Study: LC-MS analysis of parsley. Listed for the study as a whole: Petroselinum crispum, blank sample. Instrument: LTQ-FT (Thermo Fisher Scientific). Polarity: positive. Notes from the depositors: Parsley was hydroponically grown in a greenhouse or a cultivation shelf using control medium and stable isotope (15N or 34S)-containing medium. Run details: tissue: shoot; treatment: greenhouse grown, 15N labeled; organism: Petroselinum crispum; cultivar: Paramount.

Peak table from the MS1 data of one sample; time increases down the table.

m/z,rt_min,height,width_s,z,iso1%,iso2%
462.7663,11.43,5.9e4,27,-,-,-
526.2255,11.43,5.3e4,12,-,-,-
581.6177,11.43,5.0e4,25,-,-,-
650.0393,11.43,4.7e4,12,-,-,-
613.9270,11.43,4.0e4,10,-,-,-
480.4689,11.43,3.8e4,25,-,-,-
690.6653,11.43,3.6e4,12,-,-,-
378.8050,11.43,3.5e4,29,-,-,-
654.7874,11.43,3.4e4,12,-,-,-
754.1356,11.43,3.1e4,8,-,-,-
552.5359,11.43,3.1e4,12,-,-,-
1130.4620,11.43,2.8e4,14,-,-,-
628.1941,11.43,2.7e4,27,-,-,-
838.0979,11.43,2.5e4,22,-,-,-
442.0318,11.43,2.5e4,14,-,-,-
670.1745,11.43,2.4e4,25,-,-,-
850.0398,11.43,2.4e4,29,-,-,-
1005.5197,11.43,2.3e4,27,-,-,-
581.6088,11.45,7.6e4,14,-,-,-
526.2186,11.45,6.9e4,16,-,-,-
208.8840,11.45,6.0e4,10,-,-,-
882.5738,11.45,5.9e4,29,-,-,-
480.4611,11.45,4.8e4,14,-,-,-
875.5619,11.45,4.0e4,10,-,-,-
168.9294,11.45,3.8e4,38,-,-,-
1105.0375,11.45,3.7e4,10,-,-,-
665.6574,11.45,3.4e4,8,-,-,-
442.0263,11.45,3.3e4,14,-,-,-
409.2846,11.45,2.7e4,8,-,-,-
789.3241,11.45,2.6e4,18,-,-,-
958.5219,11.45,2.3e4,8,-,-,-
962.5390,11.47,1.1e5,29,1,37,-
534.7005,11.47,7.3e4,8,-,-,-
546.7281,11.47,7.1e4,29,-,-,-
706.6387,11.47,5.1e4,6,-,-,-
622.6776,11.47,4.9e4,10,1,57,25
280.8185,11.47,4.6e4,8,-,-,-
966.5379,11.47,4.5e4,15,-,-,-
748.6210,11.47,4.4e4,10,-,-,-
621.6787,11.47,3.6e4,6,-,-,-
832.5815,11.47,3.5e4,6,1,83,-
747.6252,11.47,3.4e4,16,-,-,-
1038.4709,11.47,2.8e4,10,-,-,-
790.6011,11.47,2.7e4,6,-,-,-
409.2903,11.47,2.5e4,34,-,-,-
843.6663,11.47,2.4e4,6,1,65,-
616.6644,11.50,1.2e5,8,-,-,-
532.7027,11.50,1.0e5,8,-,-,-
784.5877,11.50,9.1e4,8,1,11,107
700.6258,11.50,8.6e4,8,-,-,-
618.6621,11.50,8.3e4,8,-,-,-
448.7414,11.50,8.0e4,10,-,-,-
702.6235,11.50,7.8e4,8,-,-,-
364.7798,11.50,7.7e4,10,-,-,-
870.5463,11.50,7.6e4,8,-,-,-
868.5493,11.50,6.7e4,8,-,-,-
191.1531,11.50,5.5e4,12,-,-,-
450.7390,11.50,5.2e4,8,-,-,-
954.5077,11.50,5.0e4,8,-,-,-
168.9301,11.50,4.3e4,36,-,-,-
707.6384,11.50,4.1e4,6,1,55,-
704.6214,11.50,4.1e4,8,-,-,-
872.5439,11.50,4.0e4,8,-,-,-
620.6598,11.50,3.7e4,8,-,-,-
705.6401,11.50,3.6e4,6,-,-,-
580.6972,11.50,3.5e4,6,-,-,-
542.7192,11.50,3.4e4,31,-,-,-
749.6192,11.50,3.4e4,6,-,-,-
952.5118,11.50,3.3e4,10,-,-,-
916.5431,11.50,3.2e4,12,-,-,-
874.5596,11.50,3.1e4,8,-,-,-
664.6588,11.50,3.0e4,10,-,-,-
788.5827,11.50,2.7e4,8,-,-,-
536.6982,11.50,2.7e4,8,-,-,-
956.5059,11.50,2.7e4,12,-,-,-
920.8547,11.50,2.6e4,15,-,-,-
191.1539,11.53,7.6e4,13,-,-,-
302.9879,11.56,1.2e5,11,-,-,-
518.8043,11.56,7.5e4,7,-,-,-
350.8815,11.56,6.9e4,7,-,-,-
266.9201,11.56,4.9e4,7,-,-,-
770.6880,11.56,4.3e4,6,-,-,-
416.8324,11.56,2.9e4,7,-,-,-
294.9149,11.59,3.1e4,7,-,-,-
650.0074,11.62,4.4e4,11,-,-,-
219.0266,11.62,3.5e4,9,-,-,-
149.0699,11.68,1.2e5,7,-,-,-
1104.9988,11.68,5.3e4,13,-,-,-
409.2732,11.68,3.8e4,11,-,-,-
334.8621,11.68,3.3e4,15,-,-,-
529.1420,11.70,6.8e4,20,-,-,-
581.5761,11.70,5.6e4,9,-,-,-
613.8860,11.70,4.8e4,9,-,-,-
480.4356,11.70,4.2e4,9,-,-,-
567.0979,11.70,3.9e4,12,-,-,-
371.0894,11.70,3.9e4,10,-,-,-
736.6604,11.70,3.7e4,10,-,-,-
613.8706,11.70,2.4e4,9,-,-,-
297.1272,11.70,2.4e4,16,-,-,-
581.5936,11.74,9.7e4,10,-,-,-
526.2054,11.74,8.8e4,12,-,-,-
650.0131,11.74,8.5e4,10,-,-,-
613.9034,11.74,7.7e4,7,-,-,-
480.4504,11.74,6.6e4,11,-,-,-
581.5851,11.74,6.4e4,20,-,-,-
526.1950,11.74,5.3e4,20,-,-,-
649.9986,11.74,5.2e4,11,-,-,-
442.0142,11.74,4.7e4,13,-,-,-
480.4426,11.74,4.4e4,13,-,-,-
613.8948,11.74,4.4e4,17,-,-,-
552.5091,11.74,3.7e4,14,-,-,-
789.3007,11.74,3.6e4,24,-,-,-
185.0697,11.74,3.5e4,11,-,-,-
334.8586,11.74,3.5e4,12,-,-,-
502.2878,11.74,3.3e4,17,-,-,-
381.0475,11.74,3.1e4,21,-,-,-
502.2783,11.74,2.8e4,17,-,-,-
526.2150,11.78,1.2e5,13,-,-,-
333.1333,11.78,1.1e5,14,-,-,-
650.0269,11.78,1.1e5,20,-,-,-
613.9165,11.78,1.0e5,31,-,-,-
480.4581,11.78,9.1e4,8,-,-,-
552.5269,11.78,9.0e4,22,-,-,-
736.6940,11.78,8.3e4,27,-,-,-
356.4717,11.78,5.3e4,20,-,-,-
409.2815,11.78,5.3e4,27,-,-,-
381.0549,11.78,5.0e4,11,-,-,-
334.8669,11.78,4.7e4,11,-,-,-
502.2967,11.78,3.7e4,27,-,-,-
789.3162,11.78,3.7e4,20,-,-,-
764.3155,11.78,3.7e4,13,2,129,-
519.2281,11.78,3.6e4,10,-,-,-
815.2920,11.78,2.9e4,20,-,-,-
690.7859,11.78,2.8e4,13,-,-,-
356.4609,11.78,2.5e4,20,-,-,-
442.0072,11.78,2.5e4,16,-,-,-
442.0229,11.81,6.1e4,14,-,-,-
835.3544,11.81,5.3e4,8,-,-,-
297.1290,11.81,5.2e4,14,-,-,-
409.2874,11.81,4.9e4,30,-,-,-
920.8691,11.81,4.5e4,19,-,-,-
592.2625,11.81,4.1e4,10,-,-,-
938.4047,11.81,3.8e4,10,-,-,-
815.3521,11.81,3.7e4,8,-,-,-
565.1422,11.81,3.5e4,16,-,-,-
150.0734,11.81,3.4e4,12,-,-,-
334.8705,11.81,3.2e4,25,-,-,-
667.2911,11.81,2.6e4,13,-,-,-
838.8486,11.81,2.4e4,10,-,-,-
613.9406,11.84,1.1e5,14,-,-,-
552.5452,11.84,7.8e4,24,-,-,-
889.3860,11.84,7.3e4,10,-,-,-
840.0298,11.84,5.6e4,8,-,-,-
789.3442,11.84,5.1e4,23,-,-,-
334.8775,11.84,3.9e4,30,-,-,-
650.0687,11.84,3.4e4,28,-,-,-
315.7437,11.84,2.8e4,21,-,-,-
526.2209,11.88,1.2e5,27,-,-,-
613.9259,11.88,1.0e5,29,-,-,-
480.4679,11.88,8.7e4,28,-,-,-
690.6523,11.88,8.0e4,25,-,-,-
1381.2572,11.88,6.9e4,18,-,-,-
1105.0195,11.88,6.0e4,25,-,-,-
690.2850,11.88,4.8e4,15,-,-,-
356.4767,11.88,4.0e4,18,-,-,-
502.3069,11.88,3.8e4,26,-,-,-
1227.8106,11.88,3.7e4,21,-,-,-
1381.2843,11.92,8.7e4,21,-,-,-
480.4788,11.92,8.5e4,14,-,-,-
442.0386,11.92,5.2e4,24,-,-,-
381.0709,11.92,3.9e4,14,-,-,-
526.2377,11.95,1.2e5,18,-,-,-
581.6328,11.95,9.9e4,17,-,-,-
409.2975,11.95,4.4e4,14,-,-,-
149.0567,11.95,4.0e4,5,-,-,-
581.6466,11.95,3.7e4,17,-,-,-
480.4907,11.95,3.3e4,12,-,-,-
526.2508,11.95,3.2e4,30,-,-,-
148.0730,11.95,2.4e4,16,-,-,-
505.1657,11.98,3.9e4,9,-,-,-
315.7318,11.98,2.4e4,27,-,-,-
297.0625,11.98,2.3e4,9,-,-,-
493.2016,12.01,1.3e5,7,1,27,-
149.0572,12.01,1.2e5,7,-,-,-
480.4607,12.01,7.0e4,15,-,-,-
381.0786,12.01,6.3e4,20,-,-,-
850.0265,12.01,5.0e4,25,-,-,-
442.0248,12.01,4.6e4,11,-,-,-
789.3289,12.04,4.3e4,16,-,-,-
419.1524,12.04,3.4e4,9,-,-,-
381.0655,12.04,3.2e4,18,-,-,-
613.9343,12.07,6.6e4,16,-,-,-
505.1523,12.07,5.7e4,14,-,-,-
543.1313,12.07,5.1e4,14,-,-,-
480.4747,12.07,4.9e4,20,-,-,-
297.1073,12.07,4.8e4,7,-,-,-
389.1415,12.07,4.2e4,9,-,-,-
667.2043,12.07,3.3e4,7,-,-,-
315.7389,12.07,2.5e4,9,-,-,-
359.1301,12.10,2.5e4,7,-,-,-
650.0462,12.13,8.8e4,28,-,-,-
526.2328,12.13,7.0e4,16,-,-,-
219.0265,12.13,3.3e4,39,-,-,-
409.2936,12.13,2.9e4,47,-,-,-
311.1228,12.13,2.8e4,7,-,-,-
334.8791,12.13,2.8e4,35,-,-,-
623.2146,12.13,2.5e4,8,-,-,-
329.1205,12.15,4.8e4,12,-,-,-
325.1126,12.15,3.5e4,10,-,-,-
613.9047,12.21,3.7e4,17,-,-,-
526.2123,12.24,8.7e4,11,-,-,-
480.4562,12.24,6.4e4,11,-,-,-
311.1229,12.24,5.3e4,11,-,-,-
442.0207,12.24,4.2e4,15,-,-,-
850.0235,12.24,4.1e4,11,-,-,-
502.2956,12.24,3.5e4,15,-,-,-
303.1411,12.24,3.1e4,12,-,-,-
356.4705,12.24,3.0e4,13,-,-,-
581.6060,12.27,9.3e4,17,-,-,-
690.6516,12.27,6.5e4,7,-,-,-
736.6931,12.27,6.0e4,7,-,-,-
521.1837,12.27,5.0e4,15,1,28,-
411.0892,12.27,3.9e4,10,-,-,-
789.3127,12.27,3.5e4,13,-,-,-
523.1992,12.31,8.5e4,11,-,-,-
362.1651,12.31,7.7e4,8,-,-,-
581.5860,12.31,5.1e4,11,-,-,-
526.1979,12.31,4.5e4,13,-,-,-
650.0148,12.31,4.4e4,15,-,-,-
690.6384,12.31,4.2e4,15,-,-,-
480.4445,12.31,4.0e4,13,-,-,-
613.8950,12.31,3.8e4,8,-,-,-
736.6787,12.31,3.6e4,18,-,-,-
200.1121,12.34,5.0e4,11,-,-,-
413.1051,12.34,3.5e4,10,-,-,-
757.2353,12.34,2.5e4,8,-,-,-
494.1920,12.37,7.7e4,28,-,-,-
200.1127,12.37,7.5e4,11,-,-,-
184.0890,12.37,6.1e4,19,-,-,-
1381.2825,12.37,6.1e4,8,-,-,-
480.4628,12.37,4.4e4,21,-,-,-
706.2963,12.37,3.7e4,8,-,-,-
356.4760,12.37,3.6e4,12,-,-,-
1004.5856,12.37,3.2e4,13,-,-,-
613.9465,12.37,3.1e4,35,-,-,-
442.0246,12.37,3.0e4,28,-,-,-
727.2255,12.40,1.1e5,10,1,30,-
581.6151,12.40,1.0e5,23,-,-,-
526.2260,12.40,9.9e4,19,-,-,-
650.0391,12.40,9.6e4,17,-,-,-
725.2103,12.40,9.0e4,13,1,30,-
613.9272,12.40,8.8e4,17,-,-,-
690.6644,12.40,7.6e4,13,-,-,-
736.7072,12.40,6.5e4,17,-,-,-
1105.0382,12.40,5.6e4,13,-,-,-
442.0313,12.40,4.7e4,13,-,-,-
242.1218,12.40,4.6e4,15,-,-,-
409.2888,12.40,4.3e4,8,-,-,-
502.3067,12.40,3.8e4,10,-,-,-
267.1203,12.40,3.3e4,19,-,-,-
1227.8161,12.40,3.2e4,21,-,-,-
755.2205,12.40,2.7e4,11,-,-,-
381.0684,12.40,2.6e4,13,-,-,-
690.6881,12.40,2.3e4,21,-,-,-
887.2623,12.43,1.2e5,15,-,-,-
242.1233,12.43,7.6e4,19,-,-,-
866.3334,12.43,6.9e4,13,-,-,-
356.4802,12.43,3.1e4,19,-,-,-
281.0629,12.43,2.8e4,12,-,-,-
704.2812,12.43,2.8e4,10,-,-,-
581.6268,12.47,8.5e4,13,-,-,-
650.0530,12.47,7.1e4,13,-,-,-
613.9375,12.47,6.6e4,15,-,-,-
669.2443,12.47,6.3e4,15,-,-,-
360.1497,12.47,4.7e4,13,-,-,-
204.0865,12.47,2.8e4,36,-,-,-
1047.3004,12.50,1.1e5,13,1,46,15
505.1759,12.50,9.2e4,13,1,19,11
343.1231,12.50,8.1e4,13,-,-,-
649.2177,12.50,7.5e4,11,1,36,-
736.6894,12.50,4.4e4,9,-,-,-
487.1652,12.50,3.7e4,13,-,-,-
409.2788,12.50,2.6e4,11,-,-,-
885.2468,12.53,6.4e4,19,1,32,-
581.6189,12.53,6.0e4,11,-,-,-
1026.3699,12.53,3.3e4,15,-,-,-
864.3172,12.53,2.9e4,15,-,-,-
685.2179,12.59,4.0e4,19,1,28,-
657.2438,12.62,1.1e5,13,1,24,-
353.0840,12.62,1.0e5,9,1,15,-
659.2597,12.62,8.0e4,11,1,19,-
315.1283,12.62,6.7e4,17,1,13,-
332.1547,12.62,3.7e4,9,-,-,-
653.2383,12.62,3.6e4,13,1,29,-
857.2521,12.62,3.3e4,13,1,32,-
463.1781,12.62,2.9e4,11,-,-,-
650.0299,12.65,4.8e4,9,-,-,-
629.2493,12.65,4.7e4,9,1,22,-
613.9182,12.65,4.1e4,9,-,-,-
695.1994,12.68,2.7e4,15,-,-,-
1191.4253,12.71,2.7e4,15,1,51,18
351.0683,12.78,7.7e4,8,1,12,8
323.0736,12.78,4.2e4,9,-,-,-
581.5948,12.78,3.6e4,13,-,-,-
650.0146,12.78,3.3e4,13,-,-,-
693.1837,12.81,4.1e4,9,-,-,-
330.1393,12.81,3.6e4,9,-,-,-
475.1914,12.81,3.4e4,7,-,-,-
667.2544,12.81,3.3e4,9,-,-,-
665.1896,12.81,2.6e4,11,-,-,-
323.0739,12.84,2.9e4,7,-,-,-
447.1835,12.87,4.6e4,9,-,-,-
523.1657,12.87,3.7e4,10,-,-,-
783.2155,12.87,2.9e4,9,-,-,-
295.1022,12.87,2.7e4,22,-,-,-
621.2256,12.90,1.0e5,10,1,29,-
1065.3104,12.90,7.0e4,12,-,-,-
204.0865,12.90,3.6e4,35,-,-,-
286.0917,12.92,3.1e4,5,-,-,-
361.1332,12.92,2.6e4,7,-,-,-
491.1866,12.95,8.2e4,12,-,-,-
342.1391,12.95,7.8e4,7,-,-,-
523.1868,12.95,5.6e4,24,1,27,-
613.9147,12.95,4.8e4,18,-,-,-
480.4577,12.95,4.1e4,18,-,-,-
690.6492,12.95,4.0e4,12,-,-,-
1047.3020,12.95,3.8e4,31,1,47,-
552.5240,12.95,3.7e4,16,-,-,-
736.6921,12.95,3.7e4,20,-,-,-
867.2372,12.95,3.6e4,20,1,32,-
545.1300,12.95,2.8e4,7,-,-,-
706.1882,12.95,2.5e4,22,-,-,-
409.2849,12.95,2.4e4,38,-,-,-
525.1217,12.98,9.7e4,18,1,17,-
1027.3556,12.98,6.7e4,20,-,-,-
847.2924,12.98,5.2e4,20,-,-,-
286.0921,12.98,4.7e4,9,1,23,-
442.0228,12.98,2.8e4,18,-,-,-
409.2805,12.98,2.6e4,18,-,-,-
1370.4760,12.98,2.6e4,18,-,-,-
356.4707,12.98,2.6e4,12,-,-,-
363.0686,13.01,1.1e5,17,-,-,-
388.1812,13.01,7.9e4,20,1,20,-
526.2221,13.01,6.6e4,16,-,-,-
650.0335,13.01,6.1e4,25,-,-,-
613.9228,13.01,5.4e4,20,-,-,-
307.1023,13.01,5.4e4,11,-,-,-
480.4646,13.01,5.0e4,20,-,-,-
690.6571,13.01,4.8e4,42,-,-,-
736.7006,13.01,4.3e4,33,-,-,-
1381.2634,13.01,3.7e4,37,-,-,-
1105.0263,13.01,3.2e4,37,-,-,-
789.3223,13.01,2.7e4,20,-,-,-
1198.9115,13.01,2.4e4,17,2,115,-
504.1923,13.04,7.5e4,17,-,-,-
581.6140,13.04,7.1e4,19,-,-,-
811.2712,13.04,5.4e4,13,1,36,-
409.2893,13.04,3.3e4,13,-,-,-
442.0287,13.04,3.2e4,16,-,-,-
850.0384,13.04,2.7e4,21,-,-,-
334.8722,13.04,2.6e4,17,-,-,-
361.1469,13.08,6.5e4,15,1,31,-
687.1743,13.08,5.3e4,17,-,-,-
666.2451,13.08,4.6e4,17,-,-,-
480.4732,13.08,4.1e4,17,-,-,-
384.1499,13.08,3.6e4,18,-,-,-
1369.4708,13.08,3.0e4,20,-,-,-
356.4807,13.08,2.6e4,19,-,-,-
1189.4053,13.08,2.4e4,20,-,-,-
850.0526,13.08,2.4e4,17,-,-,-
342.1393,13.11,1.1e5,11,1,11,-
581.6219,13.11,6.3e4,13,-,-,-
613.9318,13.11,4.7e4,19,-,-,-
552.5400,13.11,3.5e4,21,-,-,-
846.3088,13.11,2.7e4,19,-,-,-
204.0867,13.11,2.7e4,13,-,-,-
829.2815,13.11,2.6e4,17,-,-,-
505.2020,13.11,2.5e4,15,-,-,-
417.1731,13.11,2.5e4,24,-,-,-
705.1849,13.14,1.0e5,24,-,-,-
526.2313,13.14,5.6e4,19,-,-,-
507.1919,13.14,2.6e4,6,-,-,-
409.2940,13.14,2.5e4,15,-,-,-
684.2555,13.17,7.8e4,22,1,23,-
581.6332,13.17,4.6e4,8,-,-,-
1026.3717,13.17,3.3e4,19,-,-,-
526.2253,13.20,4.8e4,28,-,-,-
593.1922,13.23,1.0e5,13,1,21,-
1386.4983,13.23,3.3e4,15,1,44,-
1044.3824,13.26,9.9e4,21,1,42,15
1065.3106,13.26,8.2e4,17,1,42,19
1407.4256,13.26,2.7e4,15,1,58,-
526.2449,13.26,2.7e4,23,-,-,-
183.0862,13.30,1.2e5,47,-,-,-
783.2163,13.30,3.5e4,17,1,30,-
581.6520,13.30,2.6e4,8,-,-,-
864.3180,13.33,5.6e4,22,1,38,-
1206.4347,13.33,3.1e4,22,1,40,-
480.4802,13.33,2.9e4,15,-,-,-
1227.3637,13.33,2.8e4,15,1,47,-
